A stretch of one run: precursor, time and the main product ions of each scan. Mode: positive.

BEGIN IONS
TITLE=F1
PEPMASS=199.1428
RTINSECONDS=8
157.9664 100
98.9724 42
98.9572 38
116.9442 34
138.9602 28
157.0905 26
180.9725 26
158.0017 22
57.9317 19
180.9930 13
END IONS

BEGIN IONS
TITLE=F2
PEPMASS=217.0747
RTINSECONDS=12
98.9712 100
157.0107 38
158.0053 19
175.9774 8
54.9858 7
71.9517 3
158.9861 2
159.0270 2
END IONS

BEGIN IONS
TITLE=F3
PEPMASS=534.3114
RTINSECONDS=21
517.2635 100
133.0798 16
103.0341 12
499.2562 10
89.0563 10
177.1016 9
452.0543 5
516.1470 4
191.0784 4
288.0559 4
END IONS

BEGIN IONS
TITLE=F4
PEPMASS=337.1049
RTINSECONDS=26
337.1082 100
254.9792 7
268.0007 5
277.1059 4
255.0716 3
279.0394 2
319.1963 2
186.9930 1
END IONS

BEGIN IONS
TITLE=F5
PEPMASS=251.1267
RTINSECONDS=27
209.1184 100
251.1247 79
135.0425 28
139.0369 22
149.0223 11
105.0720 7
232.9752 7
223.1286 7
191.0687 7
121.0265 5
END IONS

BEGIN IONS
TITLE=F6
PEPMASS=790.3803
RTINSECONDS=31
387.1797 100
404.2065 55
790.3770 24
267.1213 7
105.0711 5
121.0649 3
369.1679 2
281.1035 2
END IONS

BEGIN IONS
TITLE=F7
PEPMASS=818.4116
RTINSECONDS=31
415.2111 100
432.2377 47
387.1797 28
818.4095 24
404.2050 15
119.0859 12
281.1368 6
135.0801 3
267.1217 2
END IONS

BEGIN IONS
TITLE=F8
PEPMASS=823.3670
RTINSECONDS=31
437.1933 100
409.1624 25
823.3661 23
END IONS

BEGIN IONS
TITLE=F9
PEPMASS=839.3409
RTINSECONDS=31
453.1666 100
425.1355 29
839.3383 16
437.1914 2
END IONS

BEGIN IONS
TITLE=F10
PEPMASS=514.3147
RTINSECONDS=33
514.3159 100
100.1142 14
415.2108 13
119.0860 7
454.1671 3
281.1411 2
135.0805 2
83.0875 1
512.6598 1
55.0574 1
END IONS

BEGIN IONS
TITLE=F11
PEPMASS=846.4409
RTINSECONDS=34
415.2120 100
432.2383 47
846.4395 16
119.0869 14
281.1403 14
135.0819 6
397.2032 5
295.1195 4
END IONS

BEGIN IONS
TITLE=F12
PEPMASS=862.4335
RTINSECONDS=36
415.2092 100
432.2365 40
862.4296 24
431.2057 18
448.2344 15
297.1312 13
119.0861 9
281.1375 6
135.0799 5
413.1900 4
END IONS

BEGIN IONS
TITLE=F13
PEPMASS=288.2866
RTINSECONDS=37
288.2892 100
253.2175 36
271.2281 11
203.0596 10
235.2091 6
239.1638 4
225.2309 3
217.1948 3
214.2514 3
147.1214 3
END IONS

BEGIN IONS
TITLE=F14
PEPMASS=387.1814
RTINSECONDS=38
387.1872 100
331.1310 58
105.0712 53
175.0148 23
121.0653 12
275.0688 6
231.0773 3
93.0712 3
119.0489 3
147.0636 2
END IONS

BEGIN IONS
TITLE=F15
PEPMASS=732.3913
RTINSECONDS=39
415.2108 100
432.2371 54
318.1918 18
732.3971 15
119.0867 13
318.2979 11
438.1990 10
301.1652 8
437.1947 7
281.1393 6
END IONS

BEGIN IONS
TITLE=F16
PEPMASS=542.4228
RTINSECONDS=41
542.4226 100
327.2019 53
525.3944 27
507.3636 13
507.3945 10
128.1173 7
177.1132 6
283.1742 6
489.3556 6
239.1507 6
END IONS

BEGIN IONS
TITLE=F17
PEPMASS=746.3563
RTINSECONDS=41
415.2102 100
432.2392 47
119.0863 11
746.3566 5
281.1414 5
135.0801 3
332.1488 3
149.0591 2
END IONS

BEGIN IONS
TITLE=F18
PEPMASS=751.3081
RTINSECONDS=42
437.1938 100
751.3104 12
337.1037 11
END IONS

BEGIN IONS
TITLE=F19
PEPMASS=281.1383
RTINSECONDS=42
281.1413 100
135.0824 86
133.0663 57
107.0875 27
69.0362 16
147.0673 13
105.0719 11
129.0568 11
111.0462 7
91.0558 6
END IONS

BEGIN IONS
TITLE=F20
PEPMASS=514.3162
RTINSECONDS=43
514.3169 100
100.1138 17
415.2109 14
119.0866 8
454.1674 5
281.1391 2
135.0820 2
83.0874 1
380.1153 1
295.1160 1
END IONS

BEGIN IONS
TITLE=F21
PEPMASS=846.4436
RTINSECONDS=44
415.2114 100
432.2379 36
846.4395 14
119.0870 12
281.1400 11
135.0817 4
397.2024 3
295.1192 3
END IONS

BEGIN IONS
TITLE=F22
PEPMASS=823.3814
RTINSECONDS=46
437.1929 100
823.3760 38
409.1733 18
END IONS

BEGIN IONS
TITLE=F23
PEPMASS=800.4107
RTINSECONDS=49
415.2112 100
369.1825 52
432.2380 27
386.2097 26
800.4099 23
313.1202 11
119.0862 11
281.1384 6
135.0806 3
END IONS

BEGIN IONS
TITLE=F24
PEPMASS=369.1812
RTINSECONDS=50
313.1199 100
369.1847 68
83.0511 16
257.0587 12
175.0161 8
133.0662 8
173.0968 6
145.1006 4
231.0769 3
55.0583 3
END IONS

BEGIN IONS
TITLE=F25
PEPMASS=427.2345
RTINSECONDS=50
427.2365 100
59.0643 20
410.3230 8
133.0646 3
123.1015 2
119.0883 2
END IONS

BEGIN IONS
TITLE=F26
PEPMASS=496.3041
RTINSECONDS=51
496.3066 100
100.1140 14
438.1937 8
437.1849 7
397.1978 4
119.0877 4
83.0886 2
263.1263 2
283.1750 1
479.1944 1
END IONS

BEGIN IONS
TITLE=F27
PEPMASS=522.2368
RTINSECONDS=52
449.1503 100
393.0887 41
522.2364 14
337.0246 13
505.2155 8
260.9922 6
437.1985 3
466.1763 2
END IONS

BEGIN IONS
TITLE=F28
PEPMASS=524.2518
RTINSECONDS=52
451.1643 100
395.1015 21
524.2543 15
331.1324 14
387.1934 10
433.1516 9
507.2295 7
377.0959 5
339.0406 3
450.1490 2
END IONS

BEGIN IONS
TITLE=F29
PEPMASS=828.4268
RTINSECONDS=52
397.2029 100
414.2265 99
415.2136 42
828.4268 33
119.0877 16
432.2350 15
263.1299 15
460.2707 14
437.1992 6
281.1368 3
END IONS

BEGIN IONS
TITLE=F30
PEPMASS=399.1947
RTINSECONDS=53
399.1923 100
343.1336 100
287.0674 42
338.9622 23
119.0878 20
227.0495 12
338.9806 12
235.1464 8
175.0150 8
321.2145 7
END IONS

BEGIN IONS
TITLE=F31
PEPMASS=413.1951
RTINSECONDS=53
133.0651 100
413.2000 92
279.1258 60
263.1269 23
135.0822 13
119.0869 9
395.1785 6
69.0349 5
129.0529 4
END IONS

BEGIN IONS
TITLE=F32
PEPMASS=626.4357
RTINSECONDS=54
230.2479 100
626.4438 62
570.2896 10
566.2802 6
277.2226 6
481.1779 6
88.1137 5
566.1743 4
102.1287 4
438.1953 3
END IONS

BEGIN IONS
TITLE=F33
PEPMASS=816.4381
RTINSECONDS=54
415.2122 100
251.1272 52
385.2003 41
432.2354 34
816.4334 27
402.2249 22
119.0854 12
133.0645 12
281.1390 10
457.2709 9
END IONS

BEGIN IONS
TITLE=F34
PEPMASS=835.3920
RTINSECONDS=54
421.2035 100
437.1931 83
835.4011 57
407.1801 3
419.1834 2
END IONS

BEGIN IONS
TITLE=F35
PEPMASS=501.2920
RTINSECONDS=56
501.2953 100
119.0862 8
441.1255 8
484.3561 6
415.2190 5
419.1894 5
59.0634 4
103.1347 3
102.1269 3
377.0920 3
END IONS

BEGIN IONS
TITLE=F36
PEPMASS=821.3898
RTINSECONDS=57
437.1934 100
407.1845 98
821.3853 43
479.2427 5
453.1695 2
END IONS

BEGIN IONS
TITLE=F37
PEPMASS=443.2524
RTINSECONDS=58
443.2542 100
59.0627 22
263.1275 13
119.0859 11
398.2066 11
398.2166 10
407.3433 9
120.0915 5
264.1319 5
397.2049 5
END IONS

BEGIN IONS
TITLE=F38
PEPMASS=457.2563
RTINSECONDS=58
457.2574 100
161.1335 45
337.2028 18
119.0885 16
133.1004 16
59.0643 15
135.0794 7
439.3442 7
263.1342 5
180.9804 3
END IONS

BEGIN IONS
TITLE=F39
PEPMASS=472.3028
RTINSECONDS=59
472.3013 100
88.1139 70
427.2179 25
119.0872 22
412.1143 19
419.3290 11
303.1670 9
412.1416 8
88.0771 8
454.3389 7
END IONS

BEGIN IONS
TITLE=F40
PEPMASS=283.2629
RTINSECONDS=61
265.2499 100
163.0262 77
227.0918 76
114.9637 68
162.9915 65
223.0522 57
102.9726 44
196.1479 40
154.0990 39
233.1643 39
END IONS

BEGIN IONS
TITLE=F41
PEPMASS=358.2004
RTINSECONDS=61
358.2003 100
341.0933 42
313.1424 36
149.0224 19
205.0886 14
91.0577 12
256.9633 6
309.2096 4
247.0594 3
341.1702 3
END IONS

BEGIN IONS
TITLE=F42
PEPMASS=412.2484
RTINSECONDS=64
412.2506 100
100.1134 93
377.3054 10
133.0640 10
83.0866 7
199.1072 7
245.1179 6
359.2939 6
171.1136 6
262.0482 5
END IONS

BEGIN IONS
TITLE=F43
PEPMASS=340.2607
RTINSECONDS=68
74.0979 100
340.2629 63
323.2066 10
133.0696 7
323.2310 6
305.2487 6
284.1197 6
102.1261 4
98.9846 4
158.9991 3
END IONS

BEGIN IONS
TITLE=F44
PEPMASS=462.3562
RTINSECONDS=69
462.3505 100
445.3312 61
417.2122 56
223.1687 45
427.3226 36
119.0873 34
205.1577 29
221.1532 26
445.1211 24
251.1194 22
END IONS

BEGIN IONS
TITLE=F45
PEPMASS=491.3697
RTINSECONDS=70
491.3694 100
184.0732 47
166.0632 16
473.3570 15
435.1876 12
433.1143 6
431.2657 6
251.1177 5
104.1082 4
201.1653 4
END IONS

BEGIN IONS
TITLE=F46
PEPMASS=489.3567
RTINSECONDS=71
489.3531 100
416.2197 16
250.1156 11
133.0641 9
249.1115 8
119.0865 7
134.0677 6
232.1079 6
415.2223 5
231.1036 5
END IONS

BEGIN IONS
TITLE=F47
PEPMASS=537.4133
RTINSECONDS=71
520.2316 100
537.4146 86
450.1527 35
399.3108 32
501.3880 22
502.3904 21
338.0313 16
394.0891 15
520.4244 15
484.3815 14
END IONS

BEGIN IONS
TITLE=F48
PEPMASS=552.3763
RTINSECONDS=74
494.3252 100
184.0739 12
511.1139 9
517.4005 5
104.1083 5
476.3034 4
479.1935 2
END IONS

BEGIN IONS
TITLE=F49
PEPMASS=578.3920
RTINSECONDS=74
520.3395 100
578.3884 15
184.0729 14
502.3288 6
451.1635 3
104.1081 2
561.2714 2
END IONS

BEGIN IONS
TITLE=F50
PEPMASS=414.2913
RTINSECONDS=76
397.2025 100
119.0858 44
133.0645 29
263.1290 19
207.1016 9
135.0773 8
247.1300 7
88.1138 5
107.0879 4
201.1232 4
END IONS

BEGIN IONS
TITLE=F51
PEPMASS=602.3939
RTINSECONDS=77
544.3396 100
184.0732 11
602.3893 11
526.3271 6
104.1081 2
END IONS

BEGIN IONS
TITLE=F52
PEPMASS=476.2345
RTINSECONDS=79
435.1176 100
431.1744 59
419.0841 31
476.2311 27
228.9519 6
379.0537 5
375.1176 5
255.0634 4
175.1122 3
434.1278 3
END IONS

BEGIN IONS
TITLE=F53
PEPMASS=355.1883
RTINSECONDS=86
159.1170 100
187.1060 36
229.0419 24
133.0678 21
221.1098 18
221.1276 12
273.1831 10
119.0838 9
88.1169 4
END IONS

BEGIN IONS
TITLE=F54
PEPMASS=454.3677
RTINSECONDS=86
313.2761 100
437.3482 36
283.1737 21
100.1142 11
413.2740 9
149.0219 9
437.2295 7
257.2407 6
401.3105 6
133.0862 4
END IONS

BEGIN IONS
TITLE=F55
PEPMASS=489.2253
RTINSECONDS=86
489.2257 100
59.0641 16
105.0721 11
392.3347 9
369.1701 8
119.0826 5
375.1275 3
END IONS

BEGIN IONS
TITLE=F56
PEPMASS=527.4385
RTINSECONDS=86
527.4313 100
59.0620 22
510.3815 20
219.1750 20
510.3237 18
184.0750 17
497.7820 15
104.1089 13
469.3232 13
386.2636 12
END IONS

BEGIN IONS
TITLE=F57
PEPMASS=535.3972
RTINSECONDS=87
535.3971 100
476.2260 53
339.2541 18
307.1129 8
502.3462 8
499.3747 7
517.3900 7
481.3588 7
464.3661 6
518.3247 6
END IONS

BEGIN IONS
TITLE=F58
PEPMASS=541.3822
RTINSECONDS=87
541.3885 100
505.4233 11
496.3419 10
523.4384 6
143.1533 4
184.0705 4
345.2767 3
482.2362 3
497.3793 2
481.3223 2
END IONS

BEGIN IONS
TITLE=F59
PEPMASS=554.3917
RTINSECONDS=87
496.3414 100
184.0739 30
554.3939 12
478.3308 4
END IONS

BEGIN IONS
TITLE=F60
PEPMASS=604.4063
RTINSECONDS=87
546.3560 100
184.0721 11
528.3518 3
519.3318 3
104.1086 2
END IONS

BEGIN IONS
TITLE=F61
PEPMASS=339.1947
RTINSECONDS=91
189.1298 100
133.0658 56
339.1995 14
219.0179 7
105.0723 6
158.9999 4
189.1499 4
189.1564 3
98.9744 2
END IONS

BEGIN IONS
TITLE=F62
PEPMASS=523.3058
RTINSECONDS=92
184.0739 100
185.0760 28
505.3488 8
478.3203 7
125.0012 5
86.0988 4
479.3476 3
494.2425 3
END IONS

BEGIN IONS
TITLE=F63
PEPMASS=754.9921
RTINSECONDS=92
518.3215 100
496.3399 75
459.2491 23
754.9991 20
184.0739 8
519.3226 5
478.3292 4
104.1087 4
497.3444 3
END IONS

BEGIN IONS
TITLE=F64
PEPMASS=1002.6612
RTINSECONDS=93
1002.6532 100
991.6709 52
496.3399 18
518.3245 11
992.6768 5
459.2493 2
478.3389 1
510.3566 1
END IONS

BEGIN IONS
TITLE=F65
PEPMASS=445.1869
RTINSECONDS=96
389.1220 100
223.0541 51
279.1168 27
335.1720 24
239.0280 17
297.1302 14
159.0838 13
333.0565 10
145.0977 10
142.0805 10
END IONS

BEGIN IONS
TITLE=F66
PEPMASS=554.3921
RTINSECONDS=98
496.3395 100
184.0732 14
554.3911 12
478.3291 8
104.1081 3
END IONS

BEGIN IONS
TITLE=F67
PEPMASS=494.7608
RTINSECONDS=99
88.1129 100
478.3220 40
478.3367 35
478.2069 32
375.1861 28
184.0763 20
477.2150 13
229.0053 9
END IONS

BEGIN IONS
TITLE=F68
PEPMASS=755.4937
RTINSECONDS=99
518.3220 100
496.3417 75
755.4916 60
519.3263 43
497.3445 39
460.2530 18
459.2440 17
184.0740 11
104.1077 9
478.3244 6
END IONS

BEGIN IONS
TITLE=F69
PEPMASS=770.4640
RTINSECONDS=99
770.4699 100
496.3388 15
518.3265 10
710.2264 5
544.3221 4
497.3293 4
104.1073 4
544.3455 4
184.0713 3
519.3339 3
END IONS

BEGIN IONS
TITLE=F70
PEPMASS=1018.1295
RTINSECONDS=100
522.3555 100
496.3408 84
1018.1432 81
184.0735 24
523.3585 18
497.3418 12
544.3376 9
478.3345 8
504.3490 7
625.4546 5
END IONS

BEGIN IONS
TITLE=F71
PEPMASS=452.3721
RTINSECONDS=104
389.3413 100
417.3380 75
239.1510 68
279.2354 49
399.3269 39
417.3118 34
435.1729 25
85.0299 23
435.3528 16
399.3560 14
END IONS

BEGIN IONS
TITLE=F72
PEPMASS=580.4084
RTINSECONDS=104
522.3571 100
580.4080 13
184.0733 12
504.3457 7
104.1075 2
END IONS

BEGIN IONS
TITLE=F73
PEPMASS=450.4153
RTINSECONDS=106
450.4139 100
88.1137 70
433.1600 53
433.1396 17
432.3453 8
390.3616 6
83.0861 5
433.3246 5
415.3078 5
414.3600 5
END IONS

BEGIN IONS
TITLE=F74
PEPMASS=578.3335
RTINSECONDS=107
578.3322 100
88.1134 27
518.2606 24
457.1945 19
520.3316 11
298.2927 6
522.3506 6
102.1303 4
184.0787 4
104.1046 3
END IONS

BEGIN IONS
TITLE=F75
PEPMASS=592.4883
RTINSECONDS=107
557.4564 100
279.2324 67
532.3386 51
575.4694 48
277.2153 32
539.4337 17
574.4527 15
473.2638 13
521.4406 13
102.1292 10
END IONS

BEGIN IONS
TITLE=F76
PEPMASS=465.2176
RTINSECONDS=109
235.1470 100
331.1477 41
220.1255 31
237.1646 23
259.0121 20
223.1489 11
213.0503 10
197.0714 9
225.0645 8
281.1071 8
END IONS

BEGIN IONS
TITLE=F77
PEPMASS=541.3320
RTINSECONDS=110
541.3320 100
219.1733 27
523.4381 23
483.3658 21
505.4308 14
504.3416 11
524.3180 8
482.3662 7
104.1077 6
457.1953 6
END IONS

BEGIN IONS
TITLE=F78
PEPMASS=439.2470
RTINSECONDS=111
319.1960 100
439.2495 51
379.2162 12
135.0804 7
263.1294 5
207.0961 5
133.0652 4
379.2589 3
119.0882 3
320.1956 2
END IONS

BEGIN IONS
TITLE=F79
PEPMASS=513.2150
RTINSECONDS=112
457.1519 100
513.2158 32
184.0714 3
478.4006 2
393.1844 2
END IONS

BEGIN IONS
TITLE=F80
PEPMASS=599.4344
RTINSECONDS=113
319.1953 100
599.4385 55
512.3650 5
526.2843 3
539.3555 3
219.1759 2
END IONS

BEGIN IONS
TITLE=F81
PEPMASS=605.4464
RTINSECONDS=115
325.2116 100
522.3661 16
522.3564 12
547.3682 10
88.1140 8
102.1279 7
504.2690 7
229.1488 6
545.2832 5
59.0644 4
END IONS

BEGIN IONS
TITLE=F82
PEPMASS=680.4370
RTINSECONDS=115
680.4423 100
540.3201 44
184.0731 18
532.3364 14
262.0818 8
620.3358 8
540.8150 8
622.3907 8
104.1029 6
621.4247 6
END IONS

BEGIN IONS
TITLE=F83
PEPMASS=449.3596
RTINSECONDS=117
431.3480 100
403.3524 87
449.3572 87
413.3461 44
59.0659 41
213.1270 14
366.1552 9
273.2151 8
55.0570 4
END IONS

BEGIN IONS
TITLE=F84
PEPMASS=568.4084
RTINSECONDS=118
510.3567 100
568.4096 14
184.0740 12
492.3476 7
104.1081 2
END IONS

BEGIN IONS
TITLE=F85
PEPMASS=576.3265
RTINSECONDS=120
576.3290 100
531.2752 61
119.0868 26
88.1140 16
397.2029 10
263.1286 10
133.0665 6
411.1823 5
307.1195 3
235.1501 2
END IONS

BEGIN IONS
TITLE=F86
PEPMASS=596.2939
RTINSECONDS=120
596.2892 100
88.1138 23
578.4736 13
551.2250 7
560.4669 5
579.1620 4
536.3029 3
478.3997 3
415.2091 3
104.1091 2
END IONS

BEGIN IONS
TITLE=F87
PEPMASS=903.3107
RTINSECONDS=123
847.2532 100
903.3196 77
495.0805 11
551.1399 3
END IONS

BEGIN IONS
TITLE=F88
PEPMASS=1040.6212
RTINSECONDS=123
510.3553 100
1040.6240 21
509.3790 10
508.3766 8
492.3476 2
END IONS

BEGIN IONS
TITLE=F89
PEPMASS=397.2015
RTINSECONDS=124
397.2049 100
119.0864 49
352.3277 17
263.1277 16
135.0834 5
187.1135 2
183.1154 2
END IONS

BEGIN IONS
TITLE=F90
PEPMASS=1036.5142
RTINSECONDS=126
531.2734 100
548.3005 41
1036.5079 27
397.2006 6
119.0861 4
411.1804 3
307.1165 2
END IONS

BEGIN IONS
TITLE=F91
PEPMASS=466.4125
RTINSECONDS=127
466.4076 100
431.3509 41
449.3636 34
403.3601 33
413.3434 29
239.1495 12
395.3233 12
389.3344 8
279.2354 8
421.3541 7
END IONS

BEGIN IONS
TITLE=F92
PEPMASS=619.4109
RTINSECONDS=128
88.1139 100
89.1172 18
532.2772 6
531.2755 3
119.0860 3
617.4053 3
END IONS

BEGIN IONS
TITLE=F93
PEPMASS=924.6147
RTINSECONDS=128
394.3538 100
377.3260 74
195.1228 34
924.6191 13
531.2841 3
END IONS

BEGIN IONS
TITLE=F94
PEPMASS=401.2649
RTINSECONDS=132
401.2677 100
329.2449 6
384.2216 6
341.1047 3
281.2127 1
280.2266 1
119.0865 1
89.1164 1
341.1972 1
341.2390 1
END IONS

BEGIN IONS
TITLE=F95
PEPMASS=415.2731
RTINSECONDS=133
295.1940 100
355.2171 14
355.2495 6
119.0858 4
END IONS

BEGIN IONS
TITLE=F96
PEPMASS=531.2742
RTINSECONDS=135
531.2770 100
119.0860 53
472.3055 13
133.0645 9
397.2025 8
411.1733 6
263.1267 6
235.1478 5
243.1029 3
307.1210 3
END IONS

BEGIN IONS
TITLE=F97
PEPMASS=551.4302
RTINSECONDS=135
534.2907 100
295.1944 66
551.4337 50
119.0870 27
184.0730 23
506.3642 21
507.3594 13
238.1645 10
491.2893 10
120.0893 9
END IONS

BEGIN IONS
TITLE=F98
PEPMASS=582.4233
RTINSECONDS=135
524.3726 100
184.0741 12
582.4252 12
506.3603 8
104.1081 2
END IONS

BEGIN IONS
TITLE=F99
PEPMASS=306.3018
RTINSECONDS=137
107.0719 100
289.2772 56
89.0616 34
306.3021 23
71.0882 5
88.1152 5
63.0477 3
223.1112 3
203.1462 3
57.0706 2
END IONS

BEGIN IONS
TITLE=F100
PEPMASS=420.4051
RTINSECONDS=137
171.1399 100
88.1161 56
325.0401 46
420.4048 37
267.0019 22
337.2373 21
355.0806 19
403.3034 16
385.2906 10
313.0031 9
END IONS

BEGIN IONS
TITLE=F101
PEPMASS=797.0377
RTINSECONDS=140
546.3529 100
524.3698 74
797.0368 33
487.2813 19
184.0716 4
547.3469 2
104.1078 2
535.3583 2
END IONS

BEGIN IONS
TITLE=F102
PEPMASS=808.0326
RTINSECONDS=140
546.3538 100
487.2823 25
808.0307 19
547.3616 4
END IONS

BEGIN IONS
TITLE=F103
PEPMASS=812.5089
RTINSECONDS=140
812.5147 100
524.3671 12
546.3556 11
104.1069 5
184.0762 5
524.3867 5
525.3536 4
506.3535 4
487.2844 3
745.3413 2
END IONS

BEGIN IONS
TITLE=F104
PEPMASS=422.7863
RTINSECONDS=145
422.7908 100
321.2129 30
184.0721 27
323.2266 27
240.1011 16
112.9919 9
162.9478 8
192.9561 7
322.2168 6
296.0595 6
END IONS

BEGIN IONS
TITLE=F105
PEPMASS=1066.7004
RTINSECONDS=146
546.3550 100
1043.6411 17
524.3730 12
1006.6708 11
572.3717 9
548.3595 7
784.0073 7
487.2735 6
547.3644 5
617.4745 4
END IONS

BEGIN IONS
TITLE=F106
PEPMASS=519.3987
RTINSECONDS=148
519.4047 100
239.1604 12
303.2278 5
460.2516 4
391.2699 3
502.4030 2
501.3890 2
321.2247 1
502.2195 1
483.3789 1
END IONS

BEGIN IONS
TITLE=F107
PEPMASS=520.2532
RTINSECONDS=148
377.0912 100
503.2343 85
433.1529 50
321.0304 43
520.2462 14
147.0191 13
503.4126 8
459.2156 6
485.3952 5
184.0733 4
END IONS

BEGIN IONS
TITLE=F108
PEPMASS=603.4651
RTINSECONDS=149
603.4659 100
321.2102 92
323.2750 3
585.4510 3
101.1071 3
END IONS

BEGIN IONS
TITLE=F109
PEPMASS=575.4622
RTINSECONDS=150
575.4659 100
557.4589 45
539.4352 17
515.3273 14
461.3505 11
521.4373 10
461.3737 10
403.3633 9
475.3728 8
389.3429 5
END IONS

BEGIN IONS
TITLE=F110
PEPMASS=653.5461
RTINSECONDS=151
637.3072 100
653.5468 94
581.2480 38
59.0635 14
371.2304 9
636.2821 5
580.2618 4
525.1559 3
593.3960 3
580.2296 3
END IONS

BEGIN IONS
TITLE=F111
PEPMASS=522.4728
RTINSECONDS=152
184.0736 100
88.1143 69
504.3413 68
522.4727 51
505.4242 32
104.1094 26
504.4086 16
449.1294 5
END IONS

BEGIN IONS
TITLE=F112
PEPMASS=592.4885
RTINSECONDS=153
557.4601 100
575.4686 68
592.4805 53
403.3607 17
539.4477 14
461.3647 13
279.2349 12
521.4368 8
389.3422 8
475.3816 6
END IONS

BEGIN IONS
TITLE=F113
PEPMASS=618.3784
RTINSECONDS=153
618.3776 100
88.1138 28
531.2747 5
339.2456 2
337.2354 2
397.2002 1
340.2532 1
601.3223 1
119.0858 1
601.1666 1
END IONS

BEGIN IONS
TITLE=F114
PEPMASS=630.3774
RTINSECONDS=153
630.3771 100
531.2729 51
119.0858 11
100.1133 9
397.2073 5
263.1282 4
307.1192 3
600.3121 3
133.0653 2
411.1785 2
END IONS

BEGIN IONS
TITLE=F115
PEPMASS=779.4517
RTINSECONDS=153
143.1545 100
779.4557 44
719.2933 15
659.2900 7
143.1213 6
END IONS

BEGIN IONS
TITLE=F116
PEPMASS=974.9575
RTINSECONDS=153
637.3068 100
659.2871 75
974.9565 68
654.3334 17
581.2402 15
638.3104 12
639.3093 6
660.2889 5
966.4506 4
640.3201 4
END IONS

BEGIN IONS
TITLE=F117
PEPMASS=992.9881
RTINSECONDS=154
695.3580 100
637.3056 87
654.3420 23
659.2811 23
696.3534 13
581.2278 12
659.3046 8
581.2505 7
654.3187 7
660.3040 6
END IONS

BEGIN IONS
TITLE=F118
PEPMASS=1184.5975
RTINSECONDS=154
531.2755 100
1184.6003 37
548.3012 12
397.2012 6
637.3010 6
411.1812 3
119.0864 3
END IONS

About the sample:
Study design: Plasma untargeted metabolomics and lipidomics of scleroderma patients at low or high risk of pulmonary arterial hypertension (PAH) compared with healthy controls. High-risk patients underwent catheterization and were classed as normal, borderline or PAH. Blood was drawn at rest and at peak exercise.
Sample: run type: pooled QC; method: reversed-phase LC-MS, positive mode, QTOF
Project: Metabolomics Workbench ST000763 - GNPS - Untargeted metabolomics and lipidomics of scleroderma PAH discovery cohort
